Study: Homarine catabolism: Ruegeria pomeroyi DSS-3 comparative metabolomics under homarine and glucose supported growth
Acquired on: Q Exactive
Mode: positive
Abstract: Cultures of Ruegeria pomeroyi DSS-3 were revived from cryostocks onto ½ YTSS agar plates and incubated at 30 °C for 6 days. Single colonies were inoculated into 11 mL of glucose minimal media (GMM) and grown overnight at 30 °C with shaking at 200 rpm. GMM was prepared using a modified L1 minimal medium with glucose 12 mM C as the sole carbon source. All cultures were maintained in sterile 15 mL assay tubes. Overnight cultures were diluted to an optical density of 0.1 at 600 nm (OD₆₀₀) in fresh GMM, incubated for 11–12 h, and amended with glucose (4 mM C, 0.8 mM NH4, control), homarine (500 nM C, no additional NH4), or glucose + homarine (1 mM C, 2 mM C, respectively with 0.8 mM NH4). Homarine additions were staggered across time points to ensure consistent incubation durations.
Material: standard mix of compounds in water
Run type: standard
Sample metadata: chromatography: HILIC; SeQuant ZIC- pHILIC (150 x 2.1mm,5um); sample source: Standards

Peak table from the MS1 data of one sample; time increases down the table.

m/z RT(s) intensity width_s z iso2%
120.091 1446 2.7e4 9 - -
82.027 1446 2.2e4 11 - -
333.008 1446 1.8e4 8 - -
97.065 1447 3.7e4 38 - -
62.983 1447 3.0e4 12 - -
127.075 1447 2.6e4 5 - -
195.088 1447 2.3e4 16 - -
83.038 1447 4.6e4 46 - -
247.983 1447 4.3e4 65 - -
144.102 1447 3.2e4 29 - -
183.124 1447 2.4e4 6 - -
120.066 1447 2.2e4 12 - -
314.998 1448 6.0e4 90 - -
216.095 1448 5.4e4 19 - -
198.001 1448 3.1e4 74 - -
158.154 1448 2.9e4 11 - -
60.058 1449 1.2e5 26 - -
125.071 1449 9.3e4 38 - -
198.185 1449 2.6e4 29 - -
127.075 1449 2.5e4 12 - -
167.013 1450 1.0e5 141 - -
94.546 1450 8.3e4 19 - -
103.551 1450 4.4e4 21 - -
156.983 1450 3.8e4 29 - -
237.001 1450 3.5e4 11 - -
170.047 1450 3.4e4 32 - -
108.058 1450 2.7e4 25 - -
123.081 1450 2.5e4 8 - -
146.081 1450 2.2e4 11 - -
153.033 1451 6.7e4 132 - -
215.019 1451 4.0e4 57 - -
154.061 1451 3.5e4 29 - -
259.148 1451 3.2e4 51 - -
113.060 1451 3.1e4 24 - -
174.113 1451 2.1e4 8 - -
165.051 1453 7.9e4 33 - -
125.986 1453 5.8e4 61 - -
247.960 1453 3.4e4 80 - -
110.009 1453 3.0e4 27 - -
132.102 1453 2.8e4 20 - -
176.026 1454 9.6e4 73 - -
149.092 1454 3.1e4 10 - -
101.060 1454 2.8e4 23 - -
199.169 1455 4.7e4 25 - -
160.023 1455 3.4e4 32 - -
155.107 1455 3.4e4 45 - -
128.107 1455 3.1e4 15 - -
345.942 1455 2.5e4 9 - -
240.143 1455 1.9e4 10 - -
130.933 1456 5.3e4 67 - -
103.095 1456 2.8e4 7 - -
114.075 1456 2.5e4 11 - -
172.097 1456 2.1e4 12 - -
86.084 1457 1.4e5 19 - -
140.017 1457 5.3e4 45 - -
134.999 1457 4.5e4 37 - -
216.006 1457 4.3e4 82 - -
304.248 1457 3.6e4 19 - -
139.061 1457 3.5e4 11 - -
114.956 1457 2.6e4 12 - -
142.004 1457 2.3e4 13 - -
145.061 1457 2.3e4 17 - -
140.997 1458 5.8e4 26 - -
160.013 1458 5.1e4 73 - -
127.050 1458 3.8e4 28 - -
137.981 1458 2.4e4 12 - -
177.026 1459 2.8e4 17 - -
302.998 1459 2.6e4 25 - -
145.028 1459 1.9e4 8 - -
501.913 1460 2.6e4 13 - -
132.102 1460 2.6e4 9 - -
161.050 1460 1.1e5 122 - -
101.035 1460 8.0e4 22 - -
146.030 1460 5.7e4 57 - -
243.031 1460 4.8e4 62 - -
83.536 1460 4.3e4 11 - -
202.067 1460 3.4e4 26 - -
135.102 1460 3.3e4 5 - -
125.096 1460 3.2e4 19 - -
156.983 1460 3.2e4 12 - -
91.055 1460 2.9e4 8 - -
222.953 1460 2.1e4 12 - -
161.059 1461 9.6e4 72 - -
170.027 1461 4.4e4 58 - -
141.066 1461 4.3e4 17 - -
122.547 1461 3.9e4 7 - -
171.043 1461 3.0e4 5 - -
202.086 1461 2.9e4 49 - -
185.154 1461 2.8e4 21 - -
185.117 1461 2.7e4 7 - -
88.059 1461 2.5e4 10 - -
123.944 1461 2.2e4 8 - -
172.958 1462 3.7e4 32 - -
178.023 1462 3.5e4 25 - -
125.091 1462 2.1e4 13 - -
143.030 1463 1.2e5 78 - -
132.966 1463 1.1e5 58 - -
143.055 1463 5.1e4 40 - -
159.016 1463 4.9e4 49 - -
143.997 1463 4.2e4 74 - -
171.138 1463 2.6e4 10 - -
329.964 1463 2.1e4 7 - -
129.066 1464 1.1e5 35 - -
120.024 1464 9.5e4 69 - -
169.122 1464 3.0e4 9 - -
144.052 1465 3.7e4 65 - -
144.102 1465 2.8e4 7 - -
109.065 1465 2.3e4 7 - -
104.050 1466 4.2e4 58 - -
158.154 1466 3.4e4 11 - -
105.074 1466 3.1e4 24 - -
159.077 1466 2.9e4 6 - -
244.191 1466 2.6e4 6 - -
261.946 1466 2.2e4 9 - -
138.034 1467 3.4e4 41 - -
186.054 1467 3.0e4 7 - -
149.060 1467 2.9e4 18 - -
160.062 1468 9.1e4 45 - -
212.938 1468 4.1e4 40 - -
99.041 1468 3.8e4 67 - -
155.107 1468 3.7e4 5 - -
136.112 1468 3.5e4 12 - -
188.128 1468 2.9e4 16 - -
169.145 1468 2.8e4 5 - -
129.091 1468 2.8e4 9 - -
172.097 1468 2.8e4 6 - -
157.109 1469 3.6e4 8 - -
135.102 1469 2.8e4 11 - -
168.113 1469 2.7e4 25 - -
212.986 1469 2.7e4 24 - -
138.027 1469 2.6e4 8 - -
178.108 1469 2.4e4 5 - -
130.061 1470 1.2e5 57 - -
86.080 1470 9.9e4 28 - -
145.061 1470 3.3e4 17 - -
200.034 1470 3.1e4 23 - -
237.001 1470 3.0e4 19 - -
114.075 1470 3.0e4 13 - -
226.053 1470 2.5e4 30 - -
415.981 1470 2.1e4 7 - -
183.078 1470 1.5e5 105 - -
112.056 1470 5.2e4 41 - -
109.065 1470 2.5e4 9 - -
150.051 1471 3.1e4 9 - -
160.023 1471 3.1e4 16 - -
195.088 1471 3.0e4 29 - -
221.017 1471 2.4e4 21 - -
119.040 1472 9.6e4 120 - -
134.013 1472 8.7e4 61 - -
226.180 1472 3.8e4 10 - -
101.028 1472 3.0e4 15 - -
83.039 1472 2.6e4 9 - -
102.034 1473 1.1e5 16 - -
91.042 1473 2.0e4 5 - -
175.039 1474 6.4e4 15 - -
123.092 1474 2.9e4 19 - -
96.081 1474 2.8e4 21 - -
181.939 1474 2.7e4 15 - -
123.944 1474 2.6e4 14 - -
125.096 1474 2.5e4 5 - -
114.956 1474 2.3e4 14 - -
150.027 1476 3.2e4 45 - -
256.165 1476 2.4e4 7 - -
128.019 1477 9.9e4 66 - -
170.118 1477 3.8e4 24 - -
259.008 1478 4.7e4 168 - -
139.087 1478 3.2e4 28 - -
247.960 1478 3.0e4 8 - -
311.966 1478 2.6e4 5 - -
331.011 1479 6.2e4 114 - -
186.944 1479 4.1e4 23 - -
140.004 1479 4.0e4 21 - -
130.050 1479 3.2e4 28 - -
145.934 1479 2.4e4 13 - -
144.102 1479 2.4e4 7 - -
186.054 1479 2.1e4 13 - -
173.993 1480 1.3e5 88 - -
127.050 1480 4.7e4 13 - -
83.536 1480 3.8e4 10 - -
259.148 1480 3.3e4 8 - -
289.984 1480 3.0e4 19 - -
142.004 1480 2.7e4 11 - -
128.107 1480 2.2e4 17 - -
185.023 1480 4.3e4 29 - -
271.008 1480 3.6e4 7 - -
104.908 1480 3.3e4 28 - -
307.957 1480 3.1e4 25 - -
127.075 1480 3.1e4 10 - -
125.090 1480 3.1e4 18 - -
157.122 1480 2.7e4 11 - -
159.077 1480 2.2e4 7 - -
171.088 1481 2.7e4 12 - -
195.065 1482 4.6e4 53 - -
155.082 1482 3.8e4 41 - -
101.028 1482 3.5e4 8 - -
139.061 1482 3.5e4 13 - -
142.086 1482 3.2e4 18 - -
188.128 1482 2.8e4 16 - -
222.953 1482 2.3e4 6 - -
157.979 1483 4.6e4 20 - -
